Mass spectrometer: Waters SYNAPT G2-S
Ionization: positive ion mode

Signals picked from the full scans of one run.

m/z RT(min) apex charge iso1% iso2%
233.120 4.99 7.7e2 - - -
141.959 4.99 6.8e2 - - -
218.977 4.99 6.6e2 - - -
103.009 5.01 2.4e3 - - -
164.107 5.01 1.7e3 - - -
121.019 5.01 9.3e2 - - -
441.201 5.01 8.7e2 - - -
125.987 5.01 7.0e2 - - -
232.094 5.01 6.1e2 - - -
182.118 5.01 5.6e2 - - -
286.203 5.01 4.7e2 - - -
179.107 5.01 3.7e2 - - -
150.092 5.03 1.4e3 - - -
463.183 5.03 1.1e3 - - -
207.985 5.03 7.4e2 - - -
190.944 5.03 6.8e2 - - -
410.181 5.03 4.8e2 - - -
251.162 5.04 2.1e3 - - -
194.118 5.04 1.1e3 - - -
194.954 5.04 1.0e3 - - -
153.055 5.04 6.8e2 - - -
411.164 5.04 6.5e2 - - -
130.065 5.04 5.8e2 - - -
191.107 5.04 4.0e2 - - -
658.571 5.04 4.0e2 - - -
379.167 5.04 3.8e2 - - -
235.188 5.04 3.8e2 - - -
200.128 5.06 4.5e3 - - -
445.204 5.06 1.4e3 - - -
440.248 5.06 1.2e3 - - -
106.992 5.06 1.0e3 - - -
473.231 5.06 1.0e3 - - -
125.096 5.06 8.6e2 - - -
295.103 5.06 6.9e2 - - -
284.119 5.06 6.5e2 - - -
222.111 5.06 4.0e2 - - -
230.118 5.08 1.8e3 - - -
166.959 5.08 1.4e3 - - -
878.099 5.08 1.3e3 - - -
144.035 5.08 8.6e2 - - -
116.977 5.10 2.8e3 - - -
130.008 5.10 2.1e3 - - -
209.118 5.11 1.2e3 - - -
429.206 5.16 4.2e3 - - -
443.196 5.16 2.3e3 - - -
245.096 5.16 2.1e3 - - -
411.194 5.16 1.0e3 - - -
287.118 5.18 4.7e3 - - -
241.075 5.18 3.2e3 - - -
268.112 5.18 2.1e3 - - -
301.107 5.18 1.4e3 - - -
273.091 5.21 3.2e3 - - -
271.097 5.23 4.9e3 - - -
287.118 5.38 4.4e3 - - -
103.009 5.51 1.8e3 - - -
145.030 5.51 1.3e3 - - -
372.168 5.53 2.2e3 - - -
177.164 5.63 7.7e3 - - -
301.071 5.63 5.4e3 - - -
411.199 5.63 4.0e3 - - -
355.048 5.65 1.6e3 - - -
793.943 5.70 9.3e3 - - -
266.136 5.73 4.7e3 - - -
130.008 5.73 1.7e3 - - -
304.121 5.75 4.2e3 - - -
158.003 5.78 1.6e3 - - -
1165.017 5.85 8.3e3 - - -
1035.625 5.85 8.1e3 - - -
1096.837 5.85 7.4e3 - - -
1103.493 5.85 6.4e3 - - -
1167.705 5.85 6.1e3 - - -
1103.721 5.85 5.8e3 - - -
1176.519 5.87 6.2e3 - - -
1042.571 5.87 5.6e3 - - -
1168.331 5.88 9.3e3 - - -
983.962 5.88 9.1e3 - - -
1099.315 5.88 8.7e3 3 203 -
890.918 5.88 8.6e3 3 136 -
1037.573 5.88 8.1e3 2 83 -
891.539 5.88 7.7e3 - - -
1045.795 5.88 7.6e3 2 63 -
1037.797 5.88 7.6e3 2 101 -
1098.550 5.88 7.6e3 - - -
1167.895 5.88 7.5e3 2 131 -
935.115 5.88 7.2e3 - - -
935.013 5.88 6.8e3 - - -
984.009 5.88 6.7e3 - - -
1107.960 5.88 6.6e3 - - -
1107.254 5.88 6.3e3 1 97 -
851.332 5.88 6.0e3 - - -
1047.465 5.88 5.7e3 - - -
1042.293 5.88 5.2e3 - - -
890.966 5.90 9.5e3 3 102 -
1038.571 5.90 8.5e3 3 190 -
1045.963 5.90 7.8e3 2 71 -
1105.604 5.90 7.4e3 - - -
1108.376 5.90 7.2e3 - - -
935.063 5.90 7.0e3 - - -
1176.639 5.90 6.2e3 - - -
1107.313 5.90 6.1e3 - - -
